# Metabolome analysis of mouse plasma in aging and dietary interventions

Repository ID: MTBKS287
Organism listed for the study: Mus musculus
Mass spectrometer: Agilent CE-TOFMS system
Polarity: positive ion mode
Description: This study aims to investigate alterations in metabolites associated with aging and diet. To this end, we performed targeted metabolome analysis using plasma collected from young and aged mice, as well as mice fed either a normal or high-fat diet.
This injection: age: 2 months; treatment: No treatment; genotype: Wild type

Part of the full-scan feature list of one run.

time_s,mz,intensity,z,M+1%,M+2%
3072,68.019,4.1e3,-,-,-
3072,83.149,2.7e3,-,-,-
3073,66.024,8.9e3,-,-,-
3074,66.498,5.4e3,-,-,-
3076,66.540,5.2e3,-,-,-
3077,66.418,5.9e3,-,-,-
3078,153.031,6.9e3,-,-,-
3078,97.173,3.9e3,-,-,-
3078,377.329,3.0e3,-,-,-
3078,107.069,3.5e3,-,-,-
3078,147.041,2.9e3,-,-,-
3079,65.944,9.8e3,-,-,-
3080,55.037,1.0e4,-,-,-
3081,68.020,4.0e3,-,-,-
3082,164.985,3.0e3,-,-,-
3082,425.213,6.5e3,-,-,-
3083,457.353,3.0e3,-,-,-
3084,64.019,3.1e3,-,-,-
3086,297.245,2.5e3,-,-,-
3086,69.000,4.7e3,-,-,-
3087,66.827,3.8e3,-,-,-
3087,135.027,3.5e3,-,-,-
3088,66.503,5.1e3,-,-,-
3088,67.257,2.7e3,-,-,-
3089,107.069,3.9e3,-,-,-
3090,67.162,3.4e3,-,-,-
3090,67.323,2.6e3,-,-,-
3091,66.908,3.4e3,-,-,-
3092,425.220,7.3e3,-,-,-
3092,116.996,5.0e3,-,-,-
3092,68.072,2.6e3,-,-,-
3095,68.997,5.5e3,-,-,-
3096,135.023,3.1e3,-,-,-
3096,66.582,4.9e3,-,-,-
3098,66.502,5.3e3,-,-,-
3099,66.889,3.7e3,-,-,-
3099,64.017,3.0e3,-,-,-
3100,67.200,3.1e3,-,-,-
3100,68.072,2.6e3,-,-,-
3100,65.996,9.3e3,-,-,-
